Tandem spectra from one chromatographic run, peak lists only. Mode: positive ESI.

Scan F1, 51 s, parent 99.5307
[[88.024, 999] [90.949, 500]]

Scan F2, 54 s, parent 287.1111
[[84.045, 100] [112.038, 70] [149.056, 76] [156.063, 259] [162.981, 73] [180.917, 88] [181.009, 67] [182.052, 100] [184.062, 128] [187.999, 79] [198.041, 70] [199.142, 82] [204.086, 79] [209.945, 73] [228.045, 67] [229.085, 88] [231.078, 85] [234.951, 70] [241.125, 88] [243.113, 119] [254.061, 85] [266.066, 64] [266.084, 91] [271.041, 67] [272.117, 100] [275.064, 155] [275.246, 116] [287.111, 999]]

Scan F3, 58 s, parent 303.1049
[[84.077, 22] [129.013, 16] [140.066, 20] [141.988, 15] [151.010, 18] [156.064, 35] [189.052, 24] [197.082, 15] [198.056, 18] [201.125, 18] [207.057, 17] [229.047, 30] [229.080, 37] [229.144, 17] [231.986, 20] [234.059, 17] [244.069, 19] [245.125, 20] [259.098, 295] [260.103, 32] [270.164, 24] [275.068, 22] [281.041, 20] [283.140, 20] [291.118, 20] [299.046, 24] [301.124, 108] [303.104, 999]]

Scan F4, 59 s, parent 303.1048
[[85.065, 28] [97.029, 27] [124.998, 22] [140.003, 20] [141.056, 18] [145.008, 19] [161.200, 18] [163.016, 18] [164.050, 35] [172.068, 19] [202.076, 25] [203.054, 41] [206.933, 22] [223.008, 19] [225.032, 19] [249.114, 18] [259.012, 17] [259.099, 256] [259.996, 17] [260.053, 22] [265.060, 33] [268.117, 17] [281.046, 18] [285.047, 21] [286.042, 22] [299.041, 19] [301.125, 685] [303.105, 999]]

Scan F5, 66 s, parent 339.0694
[[101.059, 177] [120.993, 84] [127.041, 135] [127.074, 116] [139.038, 80] [180.029, 80] [180.984, 87] [189.010, 87] [194.038, 96] [203.080, 80] [203.174, 122] [211.105, 80] [212.103, 84] [219.044, 80] [225.040, 125] [231.033, 103] [246.074, 87] [248.092, 84] [258.018, 106] [261.070, 93] [269.079, 90] [270.108, 84] [276.998, 80] [314.895, 87] [323.073, 84] [337.101, 999] [337.145, 212] [339.065, 607]]

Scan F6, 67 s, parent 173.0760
[[88.019, 34] [99.078, 24] [104.009, 26] [105.064, 36] [109.047, 25] [119.059, 24] [127.071, 999] [132.003, 43] [148.047, 23] [150.012, 51] [150.072, 296] [152.061, 24] [154.067, 27] [157.082, 23] [161.046, 36] [163.046, 24] [165.071, 29]]

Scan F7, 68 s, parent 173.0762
[[84.081, 30] [126.096, 24] [126.996, 28] [127.020, 22] [127.071, 999] [128.074, 64] [143.996, 34] [150.017, 76] [150.071, 308] [151.077, 29] [154.974, 24] [160.121, 27] [162.007, 36] [163.052, 20] [165.071, 45] [166.073, 20] [168.021, 21] [169.056, 27] [173.078, 106]]

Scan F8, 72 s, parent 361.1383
[[86.096, 147] [98.059, 266] [105.034, 301] [133.060, 127] [151.038, 686] [163.076, 159] [178.109, 151] [183.078, 242] [199.059, 377] [199.096, 226] [200.061, 163] [200.086, 246] [207.078, 151] [214.060, 155] [231.094, 155] [235.076, 527] [237.102, 131] [239.069, 385] [281.083, 408] [283.089, 258] [317.085, 190] [327.036, 155] [343.132, 365] [344.134, 186] [359.065, 202] [359.132, 476] [359.269, 178] [361.142, 999]]

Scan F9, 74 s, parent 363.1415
[[86.034, 259] [87.034, 25] [130.048, 32] [137.063, 25] [145.050, 46] [150.051, 32] [151.107, 33] [183.093, 32] [184.063, 44] [200.089, 33] [203.056, 28] [219.017, 29] [237.030, 35] [260.101, 166] [275.104, 28] [276.103, 36] [278.112, 533] [279.117, 55] [281.006, 25] [299.108, 42] [304.093, 384] [305.097, 61] [316.072, 40] [317.121, 154] [318.121, 39] [328.407, 30] [361.110, 999] [363.142, 316]]

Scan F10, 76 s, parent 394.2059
[[146.116, 106] [147.043, 51] [171.066, 46] [177.057, 44] [177.091, 50] [188.128, 62] [191.018, 41] [206.045, 81] [219.227, 46] [228.075, 44] [230.137, 58] [234.077, 49] [266.083, 46] [276.183, 52] [282.114, 44] [289.073, 50] [290.173, 67] [291.173, 53] [308.105, 57] [308.139, 90] [308.171, 816] [309.180, 108] [321.084, 41] [379.179, 76] [392.123, 56] [392.160, 118] [392.201, 49] [394.207, 999]]

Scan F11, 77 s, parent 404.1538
[[123.120, 59] [124.038, 50] [145.052, 77] [147.046, 86] [153.128, 43] [154.050, 79] [156.068, 41] [177.054, 110] [187.119, 63] [215.000, 47] [230.066, 59] [241.121, 54] [241.143, 63] [244.122, 64] [248.130, 47] [261.045, 60] [268.081, 60] [269.088, 67] [302.048, 112] [316.105, 97] [317.068, 44] [355.140, 46] [356.056, 49] [386.185, 63] [402.102, 43] [402.135, 89] [402.163, 57] [404.152, 999]]

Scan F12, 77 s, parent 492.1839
[[86.036, 92] [116.079, 51] [125.096, 57] [160.070, 50] [175.038, 60] [204.073, 55] [217.084, 79] [225.152, 60] [258.085, 191] [259.118, 53] [260.104, 231] [261.101, 137] [278.115, 261] [286.084, 412] [287.080, 137] [290.026, 54] [317.097, 55] [325.144, 53] [355.107, 64] [407.156, 315] [408.152, 60] [433.153, 53] [489.144, 53] [489.222, 73] [490.148, 63] [490.186, 92] [490.233, 55] [492.185, 999]]

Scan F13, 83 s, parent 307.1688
[[83.049, 111] [84.081, 373] [103.041, 139] [127.041, 198] [134.068, 103] [142.052, 88] [145.047, 165] [153.056, 85] [159.044, 82] [167.097, 85] [172.102, 88] [174.969, 88] [207.064, 85] [209.092, 82] [215.139, 639] [216.143, 90] [229.095, 126] [243.057, 113] [243.172, 801] [244.170, 100] [261.114, 124] [265.059, 131] [274.067, 134] [285.014, 93] [289.118, 157] [290.147, 82] [305.063, 134] [307.170, 999]]

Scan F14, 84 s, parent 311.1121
[[85.031, 90] [91.056, 172] [111.049, 85] [117.038, 126] [131.048, 161] [135.051, 85] [145.053, 120] [161.060, 150] [162.065, 109] [163.076, 169] [175.077, 117] [177.052, 191] [178.055, 117] [189.051, 131] [191.071, 147] [191.113, 104] [203.072, 134] [205.085, 90] [215.071, 243] [229.087, 101] [245.077, 87] [262.081, 98] [269.062, 85] [276.091, 87] [293.065, 87] [309.140, 98] [309.166, 145] [311.113, 999]]

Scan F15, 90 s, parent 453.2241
[[85.030, 104] [112.076, 252] [115.038, 82] [124.080, 84] [140.071, 198] [145.029, 70] [151.111, 101] [152.107, 166] [154.051, 106] [158.082, 116] [158.999, 65] [159.062, 70] [167.070, 122] [177.058, 140] [181.084, 72] [203.088, 84] [206.045, 123] [218.086, 100] [229.081, 80] [253.095, 77] [274.107, 78] [280.083, 178] [284.106, 114] [285.117, 96] [302.121, 78] [434.150, 70] [451.183, 93] [453.222, 999]]

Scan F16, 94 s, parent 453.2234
[[83.051, 159] [125.059, 143] [127.039, 554] [133.046, 118] [145.054, 315] [153.130, 156] [160.038, 121] [160.075, 595] [161.072, 130] [177.057, 293] [178.051, 461] [179.054, 143] [191.121, 143] [192.063, 115] [206.046, 716] [241.147, 124] [259.155, 191] [275.136, 178] [290.138, 115] [294.109, 242] [301.123, 134] [303.083, 121] [305.121, 115] [330.079, 159] [353.144, 118] [433.164, 118] [434.141, 121] [453.223, 999]]

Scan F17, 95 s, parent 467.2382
[[85.028, 23] [129.056, 32] [145.055, 25] [146.103, 19] [160.076, 240] [161.080, 34] [163.040, 388] [177.060, 35] [191.072, 19] [205.072, 24] [218.043, 19] [220.098, 39] [227.090, 43] [251.112, 20] [257.093, 31] [265.070, 21] [289.121, 19] [297.082, 20] [307.021, 19] [311.042, 27] [322.116, 22] [323.034, 19] [325.091, 174] [354.050, 19] [364.150, 20] [388.092, 22] [465.191, 23] [467.238, 999]]

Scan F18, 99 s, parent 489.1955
[[109.030, 63] [123.116, 68] [127.035, 53] [129.056, 46] [136.080, 40] [145.051, 63] [147.045, 45] [147.068, 73] [149.058, 79] [161.134, 59] [177.058, 68] [179.035, 999] [180.036, 83] [193.049, 81] [205.119, 171] [206.126, 42] [223.133, 161] [224.136, 44] [309.098, 54] [341.087, 424] [342.093, 78] [443.161, 53] [453.174, 47] [461.173, 63] [486.203, 79] [487.145, 67] [487.216, 132] [489.191, 95]]

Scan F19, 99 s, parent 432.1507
[[97.028, 112] [138.056, 188] [145.031, 65] [147.043, 83] [150.057, 70] [152.009, 70] [156.067, 229] [166.049, 361] [167.053, 81] [175.081, 97] [177.055, 508] [178.053, 73] [184.060, 999] [185.063, 94] [226.074, 115] [226.087, 102] [229.089, 63] [273.155, 70] [292.084, 89] [310.096, 294] [311.100, 109] [328.052, 68] [328.104, 315] [345.148, 73] [387.158, 172] [412.193, 91] [429.206, 67] [432.149, 903]]

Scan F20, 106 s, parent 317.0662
[[109.066, 166] [121.088, 116] [126.984, 560] [133.104, 173] [144.083, 136] [147.047, 126] [149.060, 377] [152.015, 126] [154.086, 231] [155.086, 109] [168.078, 105] [203.024, 109] [207.063, 139] [213.058, 170] [221.998, 122] [249.067, 184] [255.079, 228] [257.080, 163] [257.710, 116] [258.722, 166] [271.095, 231] [281.080, 177] [292.094, 112] [298.076, 109] [301.080, 109] [304.032, 116] [315.084, 133] [317.065, 999]]

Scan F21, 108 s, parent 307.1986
[[117.033, 128] [121.027, 63] [127.043, 45] [145.029, 479] [146.120, 51] [147.151, 90] [150.087, 61] [151.076, 49] [153.026, 51] [157.129, 51] [177.012, 52] [177.055, 999] [178.060, 85] [203.086, 58] [214.054, 54] [221.077, 51] [231.146, 49] [236.105, 60] [239.049, 51] [248.054, 47] [251.093, 92] [257.080, 58] [260.103, 60] [265.105, 51] [271.166, 70] [286.692, 65] [300.125, 58] [307.199, 722]]

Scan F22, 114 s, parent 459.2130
[[81.073, 134] [123.087, 153] [133.103, 164] [141.093, 179] [149.060, 134] [152.072, 310] [169.099, 246] [170.082, 365] [177.052, 391] [187.067, 153] [195.065, 153] [199.106, 164] [213.078, 149] [232.084, 216] [233.090, 168] [237.025, 153] [266.097, 138] [268.067, 157] [281.200, 287] [288.094, 209] [296.075, 145] [325.103, 149] [413.171, 227] [415.194, 142] [457.111, 429] [457.169, 999] [457.226, 313] [459.208, 831]]

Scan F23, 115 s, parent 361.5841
[[85.029, 105] [107.082, 144] [122.035, 115] [133.103, 198] [143.021, 121] [147.085, 128] [163.069, 195] [179.106, 163] [187.111, 112] [192.986, 105] [197.118, 999] [198.121, 405] [213.163, 147] [221.126, 118] [223.126, 204] [248.081, 105] [255.023, 112] [289.038, 188] [293.059, 121] [332.063, 182] [332.662, 118] [340.053, 243] [341.058, 109] [344.243, 182] [345.129, 166] [349.056, 418] [350.067, 109] [351.021, 118]]

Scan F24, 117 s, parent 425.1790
[[85.066, 65] [93.068, 70] [127.036, 121] [141.130, 94] [145.037, 72] [159.108, 100] [161.097, 84] [185.045, 68] [194.081, 70] [204.949, 70] [217.084, 88] [229.130, 70] [242.064, 70] [244.098, 96] [245.113, 119] [247.041, 76] [261.134, 72] [285.102, 127] [287.107, 119] [337.079, 74] [355.025, 65] [384.652, 72] [405.120, 78] [411.145, 76] [422.860, 74] [423.089, 463] [423.157, 158] [425.177, 999]]

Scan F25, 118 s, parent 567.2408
[[177.057, 26] [209.160, 21] [227.165, 50] [242.095, 15] [259.120, 432] [260.122, 53] [277.131, 20] [284.117, 37] [285.113, 16] [291.033, 19] [301.133, 15] [301.148, 18] [302.126, 142] [303.128, 39] [379.158, 52] [421.179, 72] [422.159, 20] [439.184, 175] [440.183, 23] [446.168, 15] [463.198, 68] [464.207, 20] [481.205, 681] [482.209, 170] [483.208, 15] [525.219, 30] [565.160, 17] [567.242, 999]]

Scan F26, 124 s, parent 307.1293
[[121.068, 68] [127.039, 68] [128.989, 68] [143.146, 82] [145.057, 66] [145.074, 87] [150.969, 73] [163.062, 105] [170.039, 80] [174.968, 84] [175.051, 110] [184.075, 82] [187.095, 71] [190.122, 68] [203.105, 84] [205.085, 80] [228.104, 94] [229.098, 82] [230.082, 103] [240.105, 78] [243.100, 82] [257.115, 128] [260.054, 96] [265.116, 255] [288.040, 82] [289.123, 87] [305.104, 119] [307.130, 999]]

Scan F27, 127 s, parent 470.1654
[[85.031, 23] [123.083, 21] [123.119, 35] [127.034, 34] [145.027, 36] [145.053, 22] [159.022, 27] [177.055, 426] [178.057, 49] [185.100, 78] [186.105, 36] [203.072, 44] [207.138, 71] [222.112, 999] [223.114, 115] [225.151, 35] [249.063, 22] [281.150, 21] [327.149, 23] [358.086, 33] [430.186, 43] [468.149, 38] [468.221, 21] [470.168, 275]]

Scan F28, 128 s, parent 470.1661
[[126.026, 96] [127.034, 171] [135.119, 85] [148.098, 92] [149.103, 87] [159.077, 59] [177.056, 597] [178.056, 82] [185.098, 313] [186.106, 96] [207.077, 62] [207.137, 160] [222.112, 999] [223.115, 164] [225.150, 69] [249.059, 102] [271.129, 116] [284.114, 69] [287.233, 76] [297.106, 59] [311.088, 59] [317.088, 70] [385.150, 119] [430.181, 275] [467.152, 82] [467.203, 78] [468.151, 70] [470.166, 160]]

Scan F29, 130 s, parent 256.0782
[[85.029, 164] [98.974, 282] [109.030, 131] [119.085, 740] [123.082, 328] [142.965, 141] [147.118, 459] [151.077, 138] [156.098, 141] [158.996, 609] [173.010, 197] [177.007, 655] [189.126, 373] [191.021, 177] [201.055, 177] [202.986, 383] [205.050, 160] [207.139, 999] [219.014, 341] [220.997, 442] [227.068, 187] [229.046, 144] [237.020, 200] [244.078, 187] [244.993, 413] [245.034, 180] [247.071, 197] [256.077, 603]]

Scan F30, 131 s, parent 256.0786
[[85.030, 382] [98.976, 426] [130.078, 411] [147.116, 367] [158.998, 764] [161.059, 558] [163.025, 426] [168.027, 573] [175.042, 470] [177.010, 588] [189.125, 558] [194.097, 514] [195.003, 485] [201.012, 397] [205.028, 382] [207.132, 558] [213.052, 441] [220.997, 397] [227.063, 500] [227.100, 588] [229.027, 984] [229.052, 999] [234.087, 455] [236.949, 514] [238.040, 426] [243.068, 676] [244.997, 705] [247.082, 470]]

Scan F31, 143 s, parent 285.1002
[[95.084, 248] [105.069, 262] [112.078, 227] [135.110, 213] [141.015, 198] [151.029, 227] [155.056, 262] [158.992, 298] [161.010, 220] [173.131, 269] [175.088, 198] [176.064, 198] [189.043, 198] [191.025, 361] [207.065, 205] [217.115, 255] [217.910, 198] [225.046, 248] [233.075, 588] [242.077, 390] [247.094, 227] [253.061, 319] [254.075, 227] [256.061, 198] [260.087, 241] [271.091, 213] [276.091, 234] [285.100, 999]]

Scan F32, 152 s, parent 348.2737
[[108.960, 35] [110.979, 35] [142.074, 45] [153.023, 40] [185.068, 54] [190.051, 36] [213.061, 35] [216.077, 37] [244.088, 44] [256.103, 38] [258.218, 43] [263.000, 42] [265.097, 37] [273.078, 68] [283.108, 49] [294.236, 67] [296.260, 36] [303.107, 36] [311.102, 139] [312.130, 35] [312.239, 36] [323.127, 76] [328.095, 46] [329.113, 79] [330.267, 49] [333.767, 37] [335.056, 71] [348.275, 999]]

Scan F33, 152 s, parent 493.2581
[[127.039, 243] [135.118, 82] [167.140, 67] [175.039, 117] [177.055, 290] [179.054, 67] [189.129, 77] [207.064, 400] [207.139, 100] [208.066, 84] [209.154, 234] [210.167, 84] [211.133, 97] [227.162, 196] [243.156, 82] [247.139, 80] [248.128, 202] [249.059, 157] [249.113, 77] [328.070, 83] [328.149, 114] [333.060, 75] [369.123, 105] [453.206, 91] [457.195, 102] [475.117, 78] [475.217, 79] [493.262, 999]]

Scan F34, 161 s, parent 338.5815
[[85.031, 94] [95.049, 135] [133.101, 106] [134.107, 106] [137.095, 123] [151.027, 127] [152.978, 139] [154.053, 127] [185.059, 135] [191.027, 94] [197.110, 119] [271.058, 999] [272.065, 135] [277.124, 102] [279.069, 115] [289.062, 119] [301.163, 90] [303.190, 164] [306.108, 102] [310.147, 135] [318.067, 221] [319.137, 213] [320.704, 139] [321.099, 90] [326.107, 164] [327.074, 102] [336.185, 98] [337.041, 90]]

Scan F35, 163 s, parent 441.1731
[[83.049, 68] [97.027, 52] [107.088, 59] [120.083, 45] [127.004, 42] [127.035, 72] [153.055, 39] [169.103, 54] [177.053, 54] [177.097, 92] [178.971, 39] [209.127, 46] [213.038, 39] [235.089, 38] [256.163, 41] [259.126, 38] [269.116, 45] [287.039, 54] [288.992, 38] [289.056, 214] [355.133, 47] [396.963, 45] [397.181, 170] [399.121, 44] [423.144, 41] [439.151, 133] [439.235, 108] [441.172, 999]]

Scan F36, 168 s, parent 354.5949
[[85.027, 115] [119.088, 111] [127.001, 139] [158.972, 235] [161.137, 119] [171.049, 115] [174.093, 175] [177.025, 131] [185.010, 139] [194.965, 123] [207.021, 111] [209.082, 163] [209.155, 143] [211.136, 127] [219.021, 255] [231.089, 115] [237.035, 147] [237.093, 127] [237.153, 135] [238.103, 111] [286.044, 605] [301.071, 999] [302.073, 498] [313.092, 127] [316.080, 123] [325.070, 135] [334.073, 155] [342.076, 227]]

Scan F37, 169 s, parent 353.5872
[[82.995, 149] [107.080, 101] [119.089, 153] [177.045, 117] [207.067, 189] [207.135, 109] [215.023, 105] [219.020, 145] [223.005, 125] [234.069, 105] [234.982, 173] [252.970, 105] [255.061, 117] [258.053, 161] [259.059, 113] [269.085, 157] [275.123, 121] [286.051, 342] [297.023, 133] [301.070, 999] [312.067, 113] [324.071, 125] [333.077, 427] [333.244, 105] [333.285, 121] [335.148, 145] [340.039, 105] [342.079, 254]]

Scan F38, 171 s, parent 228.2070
[[99.042, 54] [109.032, 76] [114.967, 59] [135.115, 93] [147.043, 133] [152.132, 79] [155.089, 106] [156.105, 76] [156.134, 287] [157.103, 88] [159.040, 179] [167.073, 56] [167.105, 59] [175.038, 280] [180.944, 64] [183.149, 999] [184.149, 61] [187.041, 93] [187.078, 74] [189.048, 59] [201.035, 59] [201.056, 59] [201.089, 54] [201.166, 64] [213.058, 250] [214.066, 150] [221.087, 103] [228.209, 597]]

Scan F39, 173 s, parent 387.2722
[[83.089, 56] [98.924, 61] [105.066, 54] [157.098, 43] [178.118, 135] [184.157, 54] [186.009, 46] [190.049, 44] [201.130, 57] [205.132, 999] [206.133, 118] [207.059, 118] [219.016, 57] [225.056, 46] [244.997, 52] [255.112, 44] [263.177, 52] [273.056, 57] [278.065, 49] [280.126, 54] [293.084, 72] [302.096, 46] [331.137, 48] [337.108, 97] [364.075, 49] [369.136, 51] [378.716, 46] [385.155, 72]]

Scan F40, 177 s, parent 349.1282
[[91.052, 113] [110.977, 98] [125.056, 95] [130.068, 116] [146.079, 106] [164.072, 155] [181.124, 134] [182.082, 218] [184.070, 98] [207.066, 232] [220.058, 95] [234.057, 113] [245.113, 327] [260.007, 102] [266.098, 106] [275.977, 106] [309.135, 98] [319.111, 98] [320.063, 102] [326.025, 106] [327.070, 98] [328.054, 106] [331.059, 218] [333.074, 137] [337.665, 148] [341.064, 141] [347.080, 211] [349.130, 999]]

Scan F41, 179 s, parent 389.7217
[[86.097, 207] [138.126, 48] [159.089, 61] [161.093, 65] [165.092, 60] [169.100, 37] [172.058, 40] [177.052, 44] [196.139, 37] [207.105, 77] [208.064, 43] [226.076, 40] [289.103, 39] [296.173, 37] [298.179, 41] [299.170, 43] [308.136, 43] [309.144, 47] [315.085, 42] [340.200, 105] [341.213, 59] [342.408, 41] [354.212, 64] [354.703, 78] [375.723, 117] [376.727, 64] [387.167, 59] [389.719, 999]]

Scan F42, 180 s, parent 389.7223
[[105.035, 72] [117.020, 77] [119.049, 142] [128.985, 68] [147.114, 85] [148.050, 68] [161.094, 110] [177.009, 105] [177.053, 158] [183.127, 83] [200.029, 70] [225.099, 77] [232.908, 92] [235.127, 72] [244.998, 116] [254.116, 94] [302.107, 81] [320.987, 101] [340.212, 85] [340.709, 125] [349.139, 83] [352.128, 131] [354.201, 120] [372.089, 68] [375.723, 158] [376.224, 158] [378.134, 127] [389.725, 999]]

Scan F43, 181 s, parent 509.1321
[[147.044, 42] [165.094, 78] [175.042, 44] [177.056, 75] [187.074, 37] [191.079, 370] [207.067, 218] [216.078, 100] [245.119, 44] [289.118, 41] [303.088, 40] [307.132, 277] [350.129, 45] [377.061, 48] [389.171, 69] [395.065, 50] [396.065, 44] [415.162, 50] [432.175, 44] [433.160, 43] [436.104, 57] [451.170, 163] [473.213, 50] [494.175, 999] [495.184, 126] [496.174, 42] [503.078, 38] [509.130, 355]]

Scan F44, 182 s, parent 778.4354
[[143.868, 82] [167.067, 69] [175.045, 62] [189.091, 78] [203.027, 69] [207.067, 149] [215.106, 64] [231.145, 72] [237.128, 88] [239.143, 73] [253.097, 95] [254.162, 100] [256.142, 64] [307.093, 82] [321.102, 75] [345.045, 62] [347.077, 91] [347.166, 69] [371.214, 64] [496.198, 106] [528.143, 75] [553.130, 75] [622.262, 75] [655.742, 75] [733.408, 95] [775.181, 67] [775.326, 62] [778.438, 999]]

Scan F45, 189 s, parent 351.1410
[[81.072, 60] [85.027, 129] [127.002, 80] [133.104, 71] [158.829, 80] [174.062, 62] [177.050, 107] [179.107, 56] [182.201, 100] [190.099, 65] [198.106, 60] [209.076, 58] [214.123, 58] [225.058, 87] [226.042, 67] [247.129, 407] [248.134, 178] [260.142, 93] [261.073, 160] [276.033, 58] [288.080, 78] [291.054, 89] [303.095, 58] [327.057, 60] [328.094, 78] [333.110, 58] [349.132, 111] [351.143, 999]]

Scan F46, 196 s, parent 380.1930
[[85.025, 88] [127.038, 116] [145.047, 103] [145.103, 93] [163.073, 86] [207.068, 106] [237.105, 88] [241.106, 295] [242.117, 121] [249.161, 78] [253.048, 121] [257.095, 96] [259.119, 999] [260.127, 111] [264.036, 83] [302.141, 78] [313.145, 151] [316.099, 83] [319.122, 83] [335.126, 83] [339.137, 91] [343.084, 108] [346.142, 86] [350.903, 91] [352.128, 86] [377.901, 126] [378.683, 124] [380.196, 146]]

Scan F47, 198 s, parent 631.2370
[[93.072, 63] [177.058, 162] [180.184, 80] [181.049, 71] [191.076, 63] [207.066, 976] [208.070, 79] [209.079, 86] [215.105, 68] [235.099, 82] [245.116, 74] [246.114, 102] [284.115, 148] [307.098, 91] [328.163, 74] [349.100, 79] [366.272, 63] [391.115, 71] [409.113, 633] [511.205, 80] [513.132, 68] [545.331, 88] [628.253, 168] [628.397, 66] [629.220, 302] [629.309, 119] [629.366, 72] [631.233, 999]]

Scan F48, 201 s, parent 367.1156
[[135.076, 167] [157.051, 185] [174.029, 132] [179.042, 128] [181.072, 141] [192.061, 194] [200.053, 150] [207.071, 550] [219.020, 194] [221.070, 150] [236.063, 136] [237.028, 180] [255.076, 158] [256.100, 136] [259.045, 136] [272.074, 194] [273.111, 233] [275.191, 150] [280.115, 194] [281.165, 141] [306.096, 462] [315.092, 999] [316.098, 136] [324.099, 269] [342.110, 189] [351.114, 229] [365.140, 238] [365.187, 141]]

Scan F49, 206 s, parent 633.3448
[[109.066, 28] [117.091, 29] [126.144, 41] [149.093, 56] [177.054, 36] [207.066, 62] [245.068, 32] [289.054, 126] [316.063, 43] [329.099, 33] [331.079, 72] [365.270, 90] [367.244, 34] [367.285, 79] [383.279, 61] [384.264, 28] [385.292, 47] [448.689, 29] [547.347, 32] [587.340, 81] [588.347, 54] [589.363, 40] [590.350, 34] [593.313, 85] [630.322, 33] [631.172, 28] [631.330, 999] [633.343, 790]]

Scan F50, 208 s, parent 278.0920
[[133.063, 212] [143.001, 198] [145.069, 208] [159.000, 208] [159.083, 200] [161.015, 232] [161.135, 355] [177.009, 251] [179.023, 188] [185.014, 179] [187.114, 253] [189.128, 347] [191.111, 179] [203.029, 512] [213.077, 214] [219.015, 235] [221.033, 257] [226.069, 575] [227.072, 198] [229.050, 449] [235.072, 999] [244.077, 232] [245.033, 188] [259.097, 660] [260.101, 334] [263.043, 222] [269.089, 312] [278.090, 294]]

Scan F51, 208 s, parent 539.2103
[[125.062, 23] [143.069, 42] [145.103, 20] [167.038, 22] [207.063, 23] [215.111, 25] [219.019, 14] [233.117, 37] [251.129, 21] [281.080, 14] [291.081, 15] [307.083, 19] [337.115, 15] [351.125, 14] [367.108, 23] [391.176, 15] [393.147, 31] [413.179, 23] [435.160, 57] [436.165, 18] [453.173, 619] [454.179, 103] [455.175, 26] [498.500, 15] [536.207, 69] [537.193, 26] [537.259, 20] [539.211, 999]]

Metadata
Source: Citrus sinensis
Instrument: maXis 4G
Preparation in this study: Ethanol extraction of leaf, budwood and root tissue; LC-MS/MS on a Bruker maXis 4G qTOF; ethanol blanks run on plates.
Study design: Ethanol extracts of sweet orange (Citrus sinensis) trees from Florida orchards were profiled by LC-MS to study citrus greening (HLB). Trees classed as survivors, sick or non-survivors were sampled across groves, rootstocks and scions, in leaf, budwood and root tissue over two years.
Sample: strain: Valencia scion; material: Budwood; extract: ethanol; setting: orchard grove; genotype: rootstock Swingle; disease rating: 3
Dataset: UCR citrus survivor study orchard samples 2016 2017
